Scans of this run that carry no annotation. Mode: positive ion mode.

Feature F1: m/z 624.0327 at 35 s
strong (>30%): 622.0293
medium (5-30%): 477.9893 540.0043
weak (<5%): 455.9853 475.9920 558.0156

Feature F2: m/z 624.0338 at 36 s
strong (>30%): 622.0294
medium (5-30%): 477.9883 540.0048
weak (<5%): 455.9863 475.9934 558.0161

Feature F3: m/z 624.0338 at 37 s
strong (>30%): 622.0289
medium (5-30%): 393.9678 540.0049 558.0137
weak (<5%): 413.9756 415.9741 455.9853 475.9913 477.9883

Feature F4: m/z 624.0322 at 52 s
strong (>30%): 622.0289
medium (5-30%): 477.9884 540.0048 558.0153
weak (<5%): 393.9698 475.9930

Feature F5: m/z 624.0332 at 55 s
strong (>30%): 622.0289
medium (5-30%): 477.9878 540.0060 558.0139
weak (<5%): 393.9698 413.9762 455.9879 475.9957

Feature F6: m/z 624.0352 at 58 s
strong (>30%): 622.0292
medium (5-30%): 477.9877 540.0055 558.0141
weak (<5%): 393.9677 455.9849

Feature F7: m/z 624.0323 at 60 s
strong (>30%): 622.0293
medium (5-30%): 477.9892 540.0050
weak (<5%): 393.9699 475.9918 558.0164

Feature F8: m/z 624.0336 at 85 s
strong (>30%): 622.0290
medium (5-30%): 475.9927 477.9895 540.0055
weak (<5%): 393.9688 455.9867 558.0166

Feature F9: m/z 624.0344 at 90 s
strong (>30%): 622.0301
medium (5-30%): 477.9877 540.0053
weak (<5%): 455.9861 475.9934 558.0161

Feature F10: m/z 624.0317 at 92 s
strong (>30%): 622.0284
medium (5-30%): 477.9901 540.0051
weak (<5%): 393.9698 455.9864 475.9923 558.0163

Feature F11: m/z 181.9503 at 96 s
strong (>30%): 97.9705
medium (5-30%): 95.0840 95.9732 96.9401 98.9746 100.9342 109.0734 111.9734 114.9444 118.9438 119.9438 128.9417 129.9355 136.9544 139.9693 141.9596 142.0587 143.9742 157.9774 165.0018 166.9711 174.9811

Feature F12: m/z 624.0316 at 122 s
strong (>30%): 622.0288
medium (5-30%): 477.9875 540.0054
weak (<5%): 393.9709 558.0137

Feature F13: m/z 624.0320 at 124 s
strong (>30%): 622.0291
medium (5-30%): 477.9879 540.0045
weak (<5%): 393.9707 455.9865 475.9923 558.0160 624.0339

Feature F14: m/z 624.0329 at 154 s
strong (>30%): 622.0293
medium (5-30%): 477.9880 540.0048 558.0162
weak (<5%): 393.9701 475.9921

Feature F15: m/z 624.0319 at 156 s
strong (>30%): 622.0287
medium (5-30%): 540.0037
weak (<5%): 393.9684 455.9873 475.9925 477.9886 558.0176

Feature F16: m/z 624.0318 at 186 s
strong (>30%): 622.0297
medium (5-30%): 393.9691 475.9936 477.9884 540.0054 558.0151
weak (<5%): 413.9767 455.9863 624.0359

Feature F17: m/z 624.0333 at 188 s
strong (>30%): 622.0286
medium (5-30%): 393.9701 477.9868 540.0047
weak (<5%): 455.9867 558.0146

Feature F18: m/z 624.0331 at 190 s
strong (>30%): 622.0293
medium (5-30%): 477.9875 540.0056 558.0168
weak (<5%): 415.9728 455.9851 475.9920

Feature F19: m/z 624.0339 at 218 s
strong (>30%): 622.0274
medium (5-30%): 477.9876 540.0059 558.0165
weak (<5%): 393.9705 415.9715 455.9856 475.9934

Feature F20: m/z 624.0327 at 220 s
strong (>30%): 622.0286
medium (5-30%): 540.0050 558.0162
weak (<5%): 331.9513 393.9701 455.9853 475.9919 477.9879

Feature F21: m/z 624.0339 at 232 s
strong (>30%): 622.0290
medium (5-30%): 477.9870 540.0054
weak (<5%): 331.9527 393.9698 455.9861 475.9918 558.0138 624.0338

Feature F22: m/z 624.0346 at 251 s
strong (>30%): 622.0289
medium (5-30%): 477.9879 540.0041 558.0146
weak (<5%): 331.9531 393.9684 415.9713 455.9890 475.9936 624.0316

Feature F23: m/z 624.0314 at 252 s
strong (>30%): 622.0289
medium (5-30%): 477.9907 540.0050
weak (<5%): 393.9697 558.0191

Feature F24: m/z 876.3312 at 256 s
strong (>30%): 188.0916
medium (5-30%): 111.0441 163.0595 189.0944 189.1289 191.0830 194.0925 217.0691 266.8029 332.1309 334.1512 350.1410 368.3938 375.2432 526.9604 602.6389 642.0114 718.1035 718.1408 834.3658 848.8223 857.0018

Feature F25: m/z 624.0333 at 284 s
strong (>30%): 622.0297
medium (5-30%): 477.9894 540.0066 558.0165
weak (<5%): 393.9698 413.9770 415.9725 475.9910

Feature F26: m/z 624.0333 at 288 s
strong (>30%): 622.0289
medium (5-30%): 393.9678 477.9880 540.0051 558.0172
weak (<5%): 415.9764 455.9858 475.9910 624.0294

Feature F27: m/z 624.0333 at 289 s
strong (>30%): 622.0291
medium (5-30%): 477.9884 540.0061 558.0148
weak (<5%): 393.9724 455.9857 624.0337

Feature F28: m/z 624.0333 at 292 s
strong (>30%): 622.0295
medium (5-30%): 477.9893 540.0048
weak (<5%): 393.9687 455.9875 475.9935 558.0156 624.0327

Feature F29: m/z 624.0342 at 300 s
strong (>30%): 622.0291
medium (5-30%): 393.9683 477.9857 540.0062
weak (<5%): 455.9872 475.9945 558.0127

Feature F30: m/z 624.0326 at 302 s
strong (>30%): 622.0284
medium (5-30%): 477.9884 540.0060 558.0159
weak (<5%): 393.9700 475.9928 624.0317

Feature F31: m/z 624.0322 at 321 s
strong (>30%): 622.0291
medium (5-30%): 477.9890 540.0045
weak (<5%): 393.9689 415.9713 455.9846 558.0156 624.0344

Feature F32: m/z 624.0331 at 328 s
strong (>30%): 622.0292
medium (5-30%): 477.9865 540.0058
weak (<5%): 331.9530 393.9691 455.9870 475.9907 541.0065 558.0160 624.0335

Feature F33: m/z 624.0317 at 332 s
strong (>30%): 622.0290
medium (5-30%): 477.9876 540.0066 558.0146
weak (<5%): 393.9688 455.9855 475.9939

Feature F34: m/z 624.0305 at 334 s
strong (>30%): 622.0292
medium (5-30%): 475.9941 477.9878 540.0059 558.0164
weak (<5%): 351.9583 393.9709 413.9805 415.9767 455.9872 541.0101

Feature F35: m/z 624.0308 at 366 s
strong (>30%): 622.0287
medium (5-30%): 393.9705 477.9877 540.0065 558.0150 624.0323
weak (<5%): 413.9766 455.9850 475.9941

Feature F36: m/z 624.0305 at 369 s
strong (>30%): 622.0292
medium (5-30%): 477.9905 540.0050 558.0164
weak (<5%): 393.9709 415.9728 475.9941 624.0340

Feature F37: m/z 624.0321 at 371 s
strong (>30%): 622.0281
medium (5-30%): 477.9893 540.0062
weak (<5%): 393.9697 455.9873 558.0155 624.0330

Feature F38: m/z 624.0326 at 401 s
strong (>30%): 622.0287
medium (5-30%): 540.0048
weak (<5%): 393.9704 455.9881 477.9869 558.0154

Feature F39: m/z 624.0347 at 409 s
strong (>30%): 622.0294
medium (5-30%): 393.9677 475.9931 477.9873 540.0050 558.0153
weak (<5%): 331.9528 413.9759 455.9843

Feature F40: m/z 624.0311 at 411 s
strong (>30%): 622.0294
medium (5-30%): 393.9687 477.9885 540.0052
weak (<5%): 455.9892 475.9933 558.0151 624.0332

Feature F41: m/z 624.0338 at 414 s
strong (>30%): 622.0286
medium (5-30%): 455.9844 477.9899 540.0060
weak (<5%): 393.9702 475.9904 558.0168

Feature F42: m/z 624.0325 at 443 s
strong (>30%): 622.0287
medium (5-30%): 393.9671 477.9881 540.0049 558.0162
weak (<5%): 455.9869 475.9951 624.0309

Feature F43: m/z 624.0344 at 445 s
strong (>30%): 622.0278
medium (5-30%): 477.9890 540.0059 558.0173
weak (<5%): 393.9709 475.9921 624.0331

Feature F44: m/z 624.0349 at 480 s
strong (>30%): 622.0294
medium (5-30%): 455.9874 477.9897 540.0074 558.0153
weak (<5%): 393.9682 413.9756 475.9956 624.0345

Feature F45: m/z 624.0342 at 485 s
strong (>30%): 622.0292
medium (5-30%): 540.0043
weak (<5%): 393.9709 475.9943 477.9904 558.0165 624.0271

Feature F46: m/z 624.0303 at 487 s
strong (>30%): 622.0291
medium (5-30%): 477.9870 540.0059 558.0187
weak (<5%): 269.9369 351.9584 393.9702 413.9751 475.9929 624.0350

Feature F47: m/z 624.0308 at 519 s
strong (>30%): 622.0287
medium (5-30%): 455.9870 475.9912 540.0063
weak (<5%): 393.9697 477.9895 558.0148 624.0363

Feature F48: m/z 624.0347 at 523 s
strong (>30%): 622.0292
medium (5-30%): 477.9868 540.0050 558.0168
weak (<5%): 393.9714 413.9748 455.9853 475.9949 541.0075

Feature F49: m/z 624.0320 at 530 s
strong (>30%): 622.0288
medium (5-30%): 477.9891 540.0057 558.0153
weak (<5%): 415.9713 475.9938 541.0056

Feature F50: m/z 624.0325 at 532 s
strong (>30%): 622.0291
medium (5-30%): 477.9896 540.0072 558.0157
weak (<5%): 393.9680 413.9756 455.9874 475.9959 541.0065 624.0322

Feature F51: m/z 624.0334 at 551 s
strong (>30%): 622.0297
medium (5-30%): 477.9871 540.0042 558.0175
weak (<5%): 393.9712 415.9724 475.9911 624.0331

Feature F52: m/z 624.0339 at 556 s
strong (>30%): 622.0289
medium (5-30%): 477.9874 540.0059 558.0201
weak (<5%): 393.9699 475.9923 541.0084

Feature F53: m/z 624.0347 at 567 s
strong (>30%): 622.0292
medium (5-30%): 477.9902 540.0070 558.0172
weak (<5%): 331.9505 475.9948 624.0300

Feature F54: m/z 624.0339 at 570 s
strong (>30%): 622.0284
medium (5-30%): 477.9897 540.0056
weak (<5%): 331.9508 393.9708 415.9709 475.9940 558.0178 624.0270

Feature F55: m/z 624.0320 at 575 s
strong (>30%): 622.0286
medium (5-30%): 477.9890 540.0066 558.0138
weak (<5%): 393.9738 455.9864 475.9939 541.0096

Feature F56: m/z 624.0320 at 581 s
strong (>30%): 622.0288
medium (5-30%): 475.9901 477.9873 540.0041 558.0139
weak (<5%): 331.9539 393.9681 455.9825 624.0352

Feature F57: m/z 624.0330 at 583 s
strong (>30%): 622.0282
medium (5-30%): 477.9874 540.0046
weak (<5%): 455.9839 475.9943 558.0179 624.0325

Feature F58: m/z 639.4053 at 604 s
strong (>30%): 639.4067
medium (5-30%): 126.0967 177.1123 247.1275 257.8277 261.9100 275.1269 308.1392 310.1593 322.1509 324.0338 327.2346 328.6877 335.1257 339.2290 346.4020 365.1334 385.1811 520.6236 526.0804 605.1745 619.9207

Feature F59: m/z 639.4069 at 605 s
strong (>30%): 639.4076
medium (5-30%): 225.0813 243.0982 254.0467 275.2126 297.1157 301.1475 312.9978 313.2159 316.2839 325.2085 326.1986 327.2249 363.2338 365.1375 369.4363 385.8914 391.7983 470.5604 493.8898 524.7909 525.1143

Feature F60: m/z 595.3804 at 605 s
strong (>30%): 595.3813
medium (5-30%): 127.0427 144.0769 243.1160 269.1068 293.2021 297.2425 298.9791 301.1311 314.2167 317.2589 328.0898 337.2016 341.2786 355.2442 363.1289 387.1654 422.9048 451.9270 452.7979 465.3145 479.8418

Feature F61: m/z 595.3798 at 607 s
strong (>30%): 595.3808
medium (5-30%): 122.0671 138.1692 227.0299 233.0170 252.0104 272.0724 279.0743 287.8423 298.1651 301.1396 307.7903 321.2278 330.9764 336.0804 373.2207 406.4553 408.9558 417.1729 422.4266 455.1061 517.2274

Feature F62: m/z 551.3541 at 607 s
strong (>30%): 551.3548
medium (5-30%): 91.0536 195.1352 219.9341 235.0697 249.2036 277.2245 279.0544 291.2788 301.1966 313.1991 330.8607 332.8451 371.1691 388.9748 400.1561 423.1746 447.0679 452.4046 453.5130 524.1490 525.9891

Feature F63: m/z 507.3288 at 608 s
strong (>30%): 507.3254
medium (5-30%): 123.0771 124.9209 156.0795 171.0697 186.0308 227.9652 243.1176 260.1179 261.0485 262.0386 271.0830 276.9961 311.1015 313.9549 323.2398 327.2188 365.1618 368.9243 441.1613 443.1560 467.0439

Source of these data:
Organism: Homo sapiens
MS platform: maXis
Study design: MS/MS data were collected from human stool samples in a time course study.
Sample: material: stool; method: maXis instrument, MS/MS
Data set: Human Stool Study from Human Stool
Tags: Human, Time Course, Stool
